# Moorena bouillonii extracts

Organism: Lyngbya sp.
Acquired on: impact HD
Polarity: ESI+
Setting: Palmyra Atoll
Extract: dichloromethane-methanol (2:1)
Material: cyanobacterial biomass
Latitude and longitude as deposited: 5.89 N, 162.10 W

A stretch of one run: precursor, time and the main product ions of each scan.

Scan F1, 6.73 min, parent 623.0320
masses <- c(623.032, 540.004, 477.986, 558.015, 393.964, 475.989, 455.984, 415.967, 413.971, 541.006, 331.944, 351.952, 289.932, 457.980, 373.957, 353.947, 559.018, 329.949)
heights <- c(100, 80, 30, 24, 18, 17, 14, 12, 10, 9, 9, 7, 6, 5, 4, 4, 4, 3)

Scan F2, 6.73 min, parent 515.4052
masses <- c(193.102, 237.095, 194.105, 515.406, 238.098, 471.412, 195.107)
heights <- c(100, 16, 12, 4, 2, 1, 1)

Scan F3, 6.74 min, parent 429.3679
masses <- c(165.070, 163.091, 191.088, 177.071, 429.367, 205.105, 149.074, 166.074, 219.122, 175.092, 137.072, 201.110, 233.140, 177.107, 135.056, 215.127, 173.113, 189.109)
heights <- c(100, 19, 16, 16, 16, 15, 13, 12, 10, 6, 6, 5, 5, 4, 4, 3, 3, 3)

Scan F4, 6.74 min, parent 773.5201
masses <- c(773.520, 497.304, 495.290, 519.291, 355.063, 517.277, 771.506, 299.051, 359.023, 335.247, 498.306, 337.264, 371.094, 496.292, 223.047, 313.261, 518.280, 520.297)
heights <- c(100, 10, 8, 3, 3, 3, 3, 2, 2, 2, 2, 2, 2, 2, 1, 1, 1, 1)

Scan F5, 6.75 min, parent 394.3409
masses <- c(394.341, 134.072, 323.251, 322.243, 135.076, 324.255)
heights <- c(100, 15, 3, 3, 2, 1)

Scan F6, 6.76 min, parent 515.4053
masses <- c(193.101, 237.094, 194.105, 515.404, 235.079, 238.099)
heights <- c(100, 12, 12, 3, 1, 1)

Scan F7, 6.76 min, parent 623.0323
masses <- c(623.031, 540.005, 477.986, 558.016, 393.964, 475.991, 455.984, 413.971, 415.966, 331.945, 541.007, 351.952, 457.979, 289.932, 353.948, 290.916, 478.985, 395.959)
heights <- c(100, 89, 34, 29, 20, 18, 18, 13, 12, 11, 10, 7, 7, 6, 5, 4, 4, 4)

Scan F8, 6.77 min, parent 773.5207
masses <- c(773.520, 497.305, 355.062, 517.275, 498.309, 313.264, 359.019, 299.051, 223.049, 371.096, 429.083, 518.278, 356.063, 771.535, 495.292, 519.282, 284.994, 239.221)
heights <- c(100, 13, 7, 6, 4, 3, 3, 3, 2, 2, 2, 2, 1, 1, 1, 1, 1, 1)

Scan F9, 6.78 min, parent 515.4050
masses <- c(193.102, 237.095, 194.105, 515.407, 235.080, 238.099, 471.414)
heights <- c(100, 15, 11, 3, 2, 2, 1)

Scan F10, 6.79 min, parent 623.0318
masses <- c(623.031, 540.004, 477.986, 558.015, 475.990, 393.964, 455.984, 413.971, 415.967, 541.007, 331.945, 351.952, 457.979, 289.932, 353.948, 478.986)
heights <- c(100, 78, 31, 25, 17, 16, 15, 11, 10, 9, 8, 6, 5, 5, 4, 4)

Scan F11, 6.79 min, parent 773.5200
masses <- c(773.520, 497.306, 355.063, 517.276, 498.310, 299.051, 359.022, 313.263, 223.047, 518.277, 371.093, 429.085, 284.998, 356.062, 499.314, 281.040, 475.325, 225.028)
heights <- c(100, 18, 8, 7, 5, 4, 3, 3, 2, 2, 2, 2, 1, 1, 1, 1, 1, 1)

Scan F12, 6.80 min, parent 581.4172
masses <- c(279.181, 280.186, 325.204, 310.265, 581.418, 326.207, 145.079, 296.247, 133.076, 205.142, 292.251, 119.060, 109.073, 157.079, 165.106, 159.094, 281.186, 548.502)
heights <- c(100, 17, 11, 11, 10, 4, 3, 3, 3, 3, 2, 2, 2, 2, 2, 2, 2, 2)

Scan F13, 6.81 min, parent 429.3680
masses <- c(165.070, 177.071, 163.091, 205.105, 191.088, 149.073, 166.074, 429.368, 219.122, 175.092, 137.072, 233.138, 201.109, 187.093, 135.057, 177.108, 275.188, 109.074)
heights <- c(100, 20, 19, 18, 16, 13, 12, 12, 10, 6, 5, 4, 4, 3, 3, 3, 3, 3)

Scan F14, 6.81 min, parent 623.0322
masses <- c(623.031, 540.004, 477.987, 558.016, 393.964, 475.990, 455.983, 541.008, 413.971, 415.967, 331.944, 351.952, 289.933, 457.981, 353.947)
heights <- c(100, 81, 31, 25, 18, 16, 16, 10, 10, 10, 9, 6, 5, 4, 4)

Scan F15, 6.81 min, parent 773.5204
masses <- c(773.520, 497.306, 355.062, 517.277, 498.308, 299.051, 359.019, 371.094, 313.264, 518.279, 429.086, 223.049, 356.063, 284.998, 239.224, 314.266, 297.072, 475.320)
heights <- c(100, 19, 8, 7, 5, 3, 3, 3, 3, 2, 2, 2, 2, 2, 1, 1, 1, 1)

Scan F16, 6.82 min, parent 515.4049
masses <- c(193.102, 235.079, 237.094, 515.401, 194.107, 513.383, 236.082, 279.180, 121.076, 165.070, 123.015, 238.129, 471.416, 181.065, 209.063, 445.363, 285.227, 512.392)
heights <- c(100, 36, 22, 16, 8, 7, 4, 4, 4, 4, 4, 3, 3, 2, 2, 2, 2, 2)

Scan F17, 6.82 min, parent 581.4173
masses <- c(279.181, 280.185, 325.204, 310.263, 581.417, 296.246, 278.236, 566.514, 326.207, 159.095, 145.078, 548.503, 133.076, 173.113, 157.078, 281.188, 147.095, 107.057)
heights <- c(100, 17, 12, 10, 7, 3, 3, 3, 2, 2, 2, 2, 2, 2, 2, 2, 2, 2)

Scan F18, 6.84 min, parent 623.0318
masses <- c(623.031, 540.004, 477.986, 558.016, 393.965, 455.984, 475.990, 415.967, 413.971, 541.006, 331.945, 351.953, 457.980, 289.932, 269.925, 395.962, 478.985)
heights <- c(100, 83, 30, 24, 18, 17, 16, 12, 10, 10, 9, 7, 5, 5, 4, 4, 4)

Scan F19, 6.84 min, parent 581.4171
masses <- c(279.181, 280.184, 325.205, 581.419, 310.264, 326.210, 237.064, 281.186, 145.077, 119.059, 121.076, 165.106, 296.249, 566.513, 123.091, 173.112, 328.274, 159.096)
heights <- c(100, 19, 13, 6, 5, 3, 2, 2, 2, 2, 1, 1, 1, 1, 1, 1, 1, 1)

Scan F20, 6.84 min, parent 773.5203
masses <- c(773.520, 497.306, 517.277, 498.309, 355.063, 313.263, 518.280, 299.051, 359.021, 239.224, 223.048, 499.310, 314.268, 519.284, 475.319, 371.096, 284.996, 96.999)
heights <- c(100, 18, 7, 4, 3, 2, 2, 2, 1, 1, 1, 1, 1, 1, 1, 1, 1, 1)

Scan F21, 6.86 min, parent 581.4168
masses <- c(279.181, 280.184, 325.204, 310.265, 581.417, 237.065, 145.077, 133.077, 296.247, 326.208, 119.059, 278.237, 165.106, 173.112, 157.078, 281.187, 147.094, 121.075)
heights <- c(100, 19, 13, 8, 6, 4, 3, 2, 2, 2, 2, 2, 2, 2, 2, 2, 2, 2)

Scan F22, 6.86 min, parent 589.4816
masses <- c(313.263, 259.191, 314.267, 333.233, 161.112, 241.182, 175.128, 121.076, 133.078, 95.057, 159.095, 587.428, 105.041, 119.060, 109.075, 147.094, 231.195, 135.093)
heights <- c(100, 22, 20, 16, 13, 11, 9, 7, 7, 7, 6, 6, 6, 6, 6, 6, 6, 5)

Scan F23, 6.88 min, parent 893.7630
masses <- c(429.367, 430.372, 165.069, 163.090, 431.372, 303.221, 289.205, 175.091, 535.264, 723.503, 891.463, 275.185, 177.068, 205.105, 161.074, 203.125, 891.650, 166.071)
heights <- c(100, 31, 22, 5, 5, 3, 3, 3, 3, 3, 2, 2, 2, 2, 2, 2, 2, 2)

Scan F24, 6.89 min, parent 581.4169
masses <- c(279.181, 280.184, 325.204, 237.064, 310.264, 581.417, 133.077, 326.208, 145.077, 205.143, 281.184, 123.091, 121.075, 157.080, 105.041, 119.059, 171.096, 131.061)
heights <- c(100, 18, 10, 8, 6, 5, 3, 3, 3, 3, 3, 3, 2, 2, 2, 2, 2, 2)

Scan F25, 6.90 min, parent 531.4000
masses <- c(191.086, 531.399, 253.091, 209.099, 192.088, 279.181, 237.065, 529.426, 225.029, 469.413, 253.143, 254.094, 507.274, 210.104, 311.086, 239.078, 280.185, 147.095)
heights <- c(100, 29, 19, 16, 14, 13, 8, 7, 3, 3, 3, 3, 2, 2, 2, 2, 2, 2)

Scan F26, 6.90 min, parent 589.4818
masses <- c(313.264, 587.484, 314.269, 259.193, 333.233, 161.111, 133.076, 241.181, 334.235, 586.445, 109.073, 95.055, 173.111, 119.058, 121.075, 145.078, 157.079, 558.009)
heights <- c(100, 17, 17, 13, 13, 12, 12, 12, 10, 9, 9, 9, 8, 8, 8, 8, 7, 6)

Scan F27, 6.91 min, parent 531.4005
masses <- c(191.086, 531.398, 209.097, 253.091, 279.181, 192.089, 237.064, 529.454, 225.029, 280.181, 254.095, 121.076, 253.139, 311.086, 238.063, 133.076, 473.363, 435.250)
heights <- c(100, 34, 19, 16, 14, 12, 11, 6, 3, 3, 2, 2, 2, 2, 2, 2, 2, 2)

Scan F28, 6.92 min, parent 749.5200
masses <- c(749.519, 313.263, 469.273, 747.448, 521.307, 470.276, 746.751, 495.292, 747.504, 314.267, 522.307, 285.232, 333.232, 286.235, 747.747, 535.268, 123.090, 747.716)
heights <- c(100, 18, 15, 7, 7, 4, 3, 3, 2, 2, 2, 2, 2, 1, 1, 1, 1, 1)

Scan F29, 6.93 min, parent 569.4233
masses <- c(279.181, 569.417, 205.141, 119.060, 285.232, 145.078, 567.437, 286.234, 488.359, 293.124, 280.184, 157.079, 147.093, 159.095, 133.077, 121.074, 311.247, 171.096)
heights <- c(100, 54, 27, 23, 22, 22, 20, 19, 19, 17, 17, 17, 16, 16, 14, 14, 14, 14)

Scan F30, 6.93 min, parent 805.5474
masses <- c(805.546, 497.305, 749.517, 498.312, 313.265, 750.520, 802.556, 535.262, 803.546, 549.306, 803.605, 499.311, 801.539, 375.281, 105.042, 802.810, 803.784, 263.110)
heights <- c(100, 25, 12, 12, 6, 5, 4, 4, 3, 3, 3, 2, 2, 1, 1, 1, 1, 1)

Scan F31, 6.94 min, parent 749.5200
masses <- c(749.519, 469.274, 521.306, 313.263, 470.276, 747.452, 522.310, 285.231, 746.747, 211.189, 495.290, 747.543, 337.265, 314.268, 471.282, 447.291, 747.760, 535.265)
heights <- c(100, 17, 8, 7, 5, 5, 2, 2, 2, 1, 1, 1, 1, 1, 1, 1, 1, 1)

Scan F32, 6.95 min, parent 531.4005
masses <- c(191.086, 531.399, 209.099, 253.091, 279.180, 192.089, 237.066, 529.417, 529.454, 254.093, 225.027, 210.100, 133.078, 311.083, 253.142, 280.185, 105.041, 119.060)
heights <- c(100, 34, 16, 16, 12, 11, 7, 3, 3, 3, 3, 3, 2, 2, 2, 2, 1, 1)

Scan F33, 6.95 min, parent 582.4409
masses <- c(237.065, 279.181, 157.080, 145.077, 119.060, 183.097, 153.106, 209.116, 159.095, 582.434, 238.067, 197.115, 121.075, 175.127, 147.094, 173.113, 280.185, 171.096)
heights <- c(100, 74, 28, 28, 23, 22, 21, 21, 20, 20, 20, 19, 18, 17, 17, 17, 16, 16)

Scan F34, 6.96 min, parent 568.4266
masses <- c(285.231, 337.265, 279.181, 286.236, 205.140, 293.123, 547.469, 338.269, 147.094, 119.059, 133.075, 109.073, 145.077, 157.079, 95.056, 105.042, 237.065, 159.095)
heights <- c(100, 51, 45, 27, 26, 19, 18, 17, 17, 15, 15, 15, 15, 15, 14, 14, 14, 13)

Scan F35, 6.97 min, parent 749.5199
masses <- c(749.520, 469.274, 521.307, 470.276, 747.449, 285.231, 522.310, 313.264, 746.752, 747.557, 211.188, 535.264, 495.292, 745.748, 127.013, 523.312, 747.752, 683.476)
heights <- c(100, 19, 7, 4, 4, 2, 2, 2, 2, 2, 2, 1, 1, 1, 1, 1, 1, 1)

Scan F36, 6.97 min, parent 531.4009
masses <- c(191.086, 531.400, 253.090, 209.098, 192.089, 279.182, 237.066, 529.421, 529.451, 225.026, 280.184, 254.096, 210.100, 253.143, 311.088, 133.077, 507.273, 223.050)
heights <- c(100, 31, 17, 17, 12, 12, 4, 3, 3, 3, 3, 2, 2, 2, 2, 2, 1, 1)

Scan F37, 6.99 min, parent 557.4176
masses <- c(279.181, 557.418, 251.149, 555.443, 280.184, 109.075, 105.042, 554.474, 189.146, 554.415, 145.077, 121.076, 301.204, 133.077, 157.079, 95.055, 147.095, 135.092)
heights <- c(100, 23, 23, 21, 13, 7, 7, 6, 6, 6, 5, 5, 5, 4, 4, 4, 4, 4)

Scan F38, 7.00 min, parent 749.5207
masses <- c(749.520, 469.274, 521.307, 470.277, 747.449, 285.231, 522.309, 313.265, 746.753, 535.268, 495.289, 337.265, 747.515, 211.187, 185.024, 745.743, 471.279, 534.261)
heights <- c(100, 19, 7, 5, 3, 3, 2, 2, 2, 1, 1, 1, 1, 1, 1, 1, 1, 1)

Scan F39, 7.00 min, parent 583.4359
masses <- c(583.432, 279.181, 145.078, 280.184, 119.059, 157.079, 159.096, 121.075, 133.076, 153.106, 185.112, 197.114, 187.129, 175.128, 171.096, 211.130, 173.114, 209.115)
heights <- c(100, 92, 20, 19, 18, 18, 17, 16, 15, 15, 13, 13, 12, 12, 12, 12, 11, 11)

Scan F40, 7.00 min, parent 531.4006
masses <- c(191.086, 253.091, 531.401, 192.089, 209.098, 279.181, 529.419, 133.076, 529.459, 253.140, 189.145, 109.073, 254.093, 119.061, 507.270, 210.101, 173.111, 157.079)
heights <- c(100, 16, 15, 13, 12, 7, 6, 3, 3, 3, 3, 2, 2, 2, 2, 1, 1, 1)

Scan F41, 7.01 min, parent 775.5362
masses <- c(775.535, 497.305, 519.292, 313.263, 772.774, 773.516, 498.310, 773.774, 520.298, 347.249, 314.268, 475.324, 355.062, 109.074, 521.302, 495.292, 335.248, 239.225)
heights <- c(100, 14, 6, 5, 5, 4, 3, 3, 1, 1, 1, 1, 1, 1, 1, 1, 1, 1)

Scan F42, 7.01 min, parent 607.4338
masses <- c(279.181, 280.184, 351.221, 605.469, 607.434, 352.225, 605.407, 105.041, 604.454, 331.218, 163.089, 221.136, 135.091, 535.269, 281.189, 249.172, 131.061, 165.070)
heights <- c(100, 19, 16, 8, 6, 4, 4, 3, 3, 2, 2, 2, 2, 2, 2, 2, 1, 1)

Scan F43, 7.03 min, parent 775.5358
masses <- c(775.536, 497.306, 519.291, 498.309, 313.264, 772.770, 520.295, 773.521, 773.775, 314.267, 347.251, 239.225, 499.313, 495.287, 243.069, 521.301, 469.272, 475.320)
heights <- c(100, 15, 7, 4, 3, 2, 2, 2, 1, 1, 1, 1, 1, 1, 1, 1, 1, 1)

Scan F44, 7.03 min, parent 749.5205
masses <- c(749.520, 469.273, 313.264, 747.448, 521.307, 335.249, 747.537, 746.748, 285.231, 470.280, 747.754, 261.208, 745.739, 573.489, 535.271, 746.570, 746.508, 337.270)
heights <- c(100, 21, 13, 8, 8, 6, 4, 4, 4, 4, 3, 3, 3, 2, 2, 2, 2, 2)

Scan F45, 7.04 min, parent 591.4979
masses <- c(313.264, 335.249, 261.209, 314.266, 573.485, 336.253, 243.196, 109.074, 95.056, 149.110, 123.091, 589.512, 135.093, 121.075, 159.096, 589.476, 574.489, 173.112)
heights <- c(100, 60, 39, 24, 17, 14, 12, 12, 11, 10, 9, 9, 8, 8, 7, 7, 7, 7)

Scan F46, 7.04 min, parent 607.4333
masses <- c(279.181, 280.185, 351.223, 605.470, 607.441, 95.056, 604.467, 352.227, 105.041, 221.138, 133.076, 119.057, 123.092, 121.076, 305.195, 161.079, 281.186, 173.113)
heights <- c(100, 19, 12, 9, 6, 5, 5, 4, 4, 3, 3, 3, 3, 2, 2, 2, 2, 2)

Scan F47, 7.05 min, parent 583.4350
masses <- c(279.181, 583.432, 280.185, 327.220, 153.105, 157.079, 121.075, 197.114, 145.078, 119.059, 159.096, 209.114, 133.076, 173.113, 171.097, 105.042, 185.113, 187.130)
heights <- c(100, 37, 18, 9, 7, 7, 6, 6, 6, 5, 5, 5, 5, 5, 5, 5, 5, 5)

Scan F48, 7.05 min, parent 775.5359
masses <- c(775.535, 497.307, 519.291, 498.308, 313.264, 520.297, 772.773, 773.773, 335.249, 239.223, 314.266, 475.330, 521.303, 499.311, 495.288)
heights <- c(100, 15, 6, 4, 3, 2, 1, 1, 1, 1, 1, 1, 1, 1, 1)

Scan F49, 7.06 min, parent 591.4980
masses <- c(313.265, 335.249, 261.209, 314.268, 336.253, 573.486, 121.075, 109.074, 107.057, 173.113, 135.093, 149.109, 95.056, 243.198, 239.223, 159.095, 123.091, 81.039)
heights <- c(100, 56, 38, 24, 15, 13, 12, 12, 8, 8, 8, 8, 8, 7, 7, 7, 7, 6)

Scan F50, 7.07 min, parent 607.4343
masses <- c(279.181, 605.468, 280.183, 605.396, 351.221, 221.138, 604.462, 135.092, 333.235, 95.056, 149.110, 149.074, 277.203, 159.095, 109.073, 133.077, 322.230, 222.143)
heights <- c(100, 20, 20, 16, 13, 9, 8, 7, 7, 6, 6, 5, 5, 4, 4, 4, 4, 4)

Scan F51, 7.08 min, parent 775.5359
masses <- c(775.535, 497.306, 519.290, 498.311, 313.264, 520.294, 772.773, 314.268, 499.312, 239.224, 475.324, 335.248, 773.779, 347.251, 185.023)
heights <- c(100, 17, 8, 5, 3, 2, 1, 1, 1, 1, 1, 1, 1, 1, 1)

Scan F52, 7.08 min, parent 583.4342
masses <- c(279.181, 583.433, 280.184, 327.220, 153.106, 145.079, 157.080, 133.077, 197.114, 119.060, 159.096, 173.112, 209.116, 121.076, 187.130, 183.097, 171.097, 490.377)
heights <- c(100, 23, 16, 7, 6, 5, 4, 4, 4, 4, 4, 3, 3, 3, 3, 3, 3, 2)

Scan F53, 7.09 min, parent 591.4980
masses <- c(313.264, 335.249, 261.208, 314.267, 573.487, 336.251, 95.056, 109.074, 243.196, 135.093, 149.110, 121.075, 262.212, 239.222, 173.113, 147.094, 591.496, 163.126)
heights <- c(100, 53, 30, 20, 13, 12, 9, 9, 8, 8, 7, 7, 7, 6, 6, 6, 6, 5)

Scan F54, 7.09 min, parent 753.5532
masses <- c(313.264, 335.250, 314.267, 261.209, 573.487, 336.251, 753.550, 751.535, 95.056, 750.529, 173.114, 135.093, 574.486, 109.074, 239.221, 315.270, 147.095, 591.495)
heights <- c(100, 46, 30, 24, 19, 14, 12, 8, 6, 6, 6, 6, 5, 5, 5, 5, 5, 4)

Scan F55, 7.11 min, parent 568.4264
masses <- c(109.074, 145.078, 279.180, 119.059, 159.095, 133.077, 287.128, 121.075, 221.138, 157.079, 197.115, 147.095, 171.096, 173.112, 183.098, 107.058, 209.115, 187.129)
heights <- c(100, 41, 38, 37, 32, 32, 32, 30, 28, 26, 25, 24, 24, 23, 22, 21, 21, 19)

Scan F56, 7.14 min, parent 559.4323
masses <- c(559.432, 279.181, 557.419, 557.490, 105.042, 251.149, 280.184, 119.059, 535.299, 556.441, 501.449, 557.302, 529.385, 309.163, 133.079, 189.146, 159.097, 295.140)
heights <- c(100, 24, 7, 5, 4, 4, 3, 3, 2, 2, 1, 1, 1, 1, 1, 1, 1, 1)

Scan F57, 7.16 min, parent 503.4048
masses <- c(503.404, 501.384, 501.440, 105.043, 500.440, 501.334, 95.053, 468.347, 442.438, 91.023, 197.061, 132.051, 209.061, 475.373, 501.502, 163.054, 263.109)
heights <- c(100, 8, 3, 2, 1, 1, 1, 1, 1, 1, 1, 1, 1, 1, 1, 1, 1)

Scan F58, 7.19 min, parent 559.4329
masses <- c(559.433, 279.181, 251.149, 280.184, 557.489, 557.425, 105.042, 149.110, 305.196, 119.060, 303.219, 121.075, 95.058, 109.073, 535.291, 331.217, 133.079, 556.448)
heights <- c(100, 41, 8, 8, 4, 4, 2, 2, 1, 1, 1, 1, 1, 1, 1, 1, 1, 1)

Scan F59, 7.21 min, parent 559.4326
masses <- c(559.432, 279.182, 280.185, 251.149, 557.486, 557.450, 303.222, 305.195, 147.094, 109.074, 556.435, 252.156, 278.161, 159.099, 535.296, 105.041, 107.059, 253.159)
heights <- c(100, 54, 9, 7, 6, 4, 3, 2, 2, 2, 2, 2, 2, 2, 1, 1, 1, 1)

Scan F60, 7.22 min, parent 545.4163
masses <- c(191.086, 545.414, 192.089, 279.181, 543.433, 267.106, 209.099, 542.488, 223.116, 109.074, 119.060, 331.251, 135.094, 123.092, 107.057, 181.064, 105.042, 145.079)
heights <- c(100, 20, 13, 7, 4, 4, 3, 3, 2, 2, 2, 2, 2, 2, 2, 2, 2, 2)

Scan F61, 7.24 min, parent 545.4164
masses <- c(191.086, 545.417, 192.089, 279.181, 267.107, 543.448, 223.115, 209.098, 109.072, 542.490, 133.077, 105.043, 189.145, 145.079, 187.128, 147.095, 280.186)
heights <- c(100, 19, 11, 7, 5, 3, 2, 2, 2, 2, 2, 1, 1, 1, 1, 1, 1)

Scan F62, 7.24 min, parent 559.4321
masses <- c(279.181, 559.433, 280.185, 251.149, 557.482, 305.203, 557.450, 303.220, 95.057, 105.041, 252.151, 107.057, 281.185, 123.093, 163.126, 235.114, 81.037, 278.158)
heights <- c(100, 98, 19, 17, 7, 7, 6, 5, 3, 3, 3, 3, 3, 3, 2, 2, 2, 2)

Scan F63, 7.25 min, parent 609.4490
masses <- c(279.181, 609.449, 280.184, 607.415, 353.236, 607.484, 607.292, 354.239, 606.527, 281.186, 606.475, 121.076, 119.060, 606.417, 133.078, 329.158, 173.114, 165.065)
heights <- c(100, 25, 23, 13, 11, 10, 9, 6, 6, 6, 5, 4, 4, 4, 3, 3, 3, 3)

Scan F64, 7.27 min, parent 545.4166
masses <- c(191.086, 545.417, 192.090, 267.108, 279.181, 209.099, 223.115, 543.442, 193.091)
heights <- c(100, 16, 10, 4, 3, 3, 3, 2, 1)

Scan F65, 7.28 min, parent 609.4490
masses <- c(279.181, 609.449, 280.185, 353.236, 606.494, 607.286, 607.474, 607.434, 354.240, 95.055, 329.159, 119.063, 105.041, 281.187, 131.061, 133.078, 175.093, 333.231)
heights <- c(100, 21, 20, 18, 10, 10, 9, 7, 6, 5, 4, 3, 3, 3, 3, 3, 2, 2)

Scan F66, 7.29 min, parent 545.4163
masses <- c(191.086, 192.089, 545.416, 267.106, 279.180, 223.116, 209.098)
heights <- c(100, 12, 11, 3, 3, 2, 2)

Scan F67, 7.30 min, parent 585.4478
masses <- c(585.448, 279.181, 280.186, 329.234, 121.076, 119.060, 145.078, 133.077, 205.139, 583.455, 147.093, 165.106, 159.096, 187.129, 173.111, 157.081, 171.096, 558.016)
heights <- c(100, 75, 14, 4, 3, 3, 3, 3, 2, 2, 2, 2, 2, 2, 2, 2, 2, 2)

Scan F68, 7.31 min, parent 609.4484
masses <- c(279.181, 353.236, 280.185, 609.455, 607.467, 606.503, 607.287, 121.075, 354.240, 105.044, 329.166, 109.074, 165.105, 123.089, 157.079, 209.116, 281.186, 173.113)
heights <- c(100, 15, 14, 12, 10, 9, 7, 5, 4, 4, 3, 3, 3, 3, 2, 2, 2, 2)

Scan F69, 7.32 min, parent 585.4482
masses <- c(585.448, 279.181, 280.185, 329.236, 157.080, 121.075, 119.059, 159.096, 109.074, 145.079, 147.095, 165.106, 133.077, 95.056, 281.185, 209.117, 211.130, 107.057)
heights <- c(100, 79, 16, 6, 3, 2, 2, 2, 2, 2, 2, 2, 2, 2, 2, 2, 2, 2)

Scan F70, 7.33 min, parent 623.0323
masses <- c(623.031, 540.004, 477.985, 558.015, 475.991, 393.963, 455.983, 415.967, 413.971, 541.007, 331.946, 351.953, 457.981, 289.932, 353.948, 373.960, 290.915, 333.941)
heights <- c(100, 81, 32, 27, 18, 17, 15, 12, 11, 9, 9, 6, 5, 5, 4, 4, 4, 3)

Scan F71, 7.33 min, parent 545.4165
masses <- c(191.086, 192.090, 545.416, 267.108, 223.114, 209.097, 279.182, 193.093, 543.435)
heights <- c(100, 13, 13, 3, 3, 3, 2, 1, 1)

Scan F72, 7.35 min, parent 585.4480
masses <- c(279.181, 585.449, 280.185, 329.235, 133.077, 159.095, 157.080, 330.240, 145.078, 205.141, 119.059, 281.186, 183.098, 165.107, 583.468, 313.263, 175.128, 107.057)
heights <- c(100, 86, 19, 7, 3, 2, 2, 2, 2, 2, 2, 2, 2, 2, 2, 2, 2, 2)

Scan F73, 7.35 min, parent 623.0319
masses <- c(623.032, 540.004, 477.986, 558.016, 393.965, 475.991, 455.983, 415.969, 413.971, 331.945, 541.008, 289.932, 351.952, 457.979, 290.916, 478.986, 395.963, 373.957)
heights <- c(100, 81, 31, 25, 18, 17, 15, 11, 11, 10, 9, 6, 5, 5, 4, 4, 4, 4)

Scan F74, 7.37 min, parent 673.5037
masses <- c(673.503, 671.513, 671.389, 670.501, 165.069, 419.231, 505.415, 670.577, 267.110, 279.187, 374.251, 630.375, 171.095, 655.509, 220.088, 349.188, 284.256, 396.208)
heights <- c(100, 9, 5, 4, 4, 2, 2, 2, 2, 2, 2, 2, 2, 1, 1, 1, 1, 1)
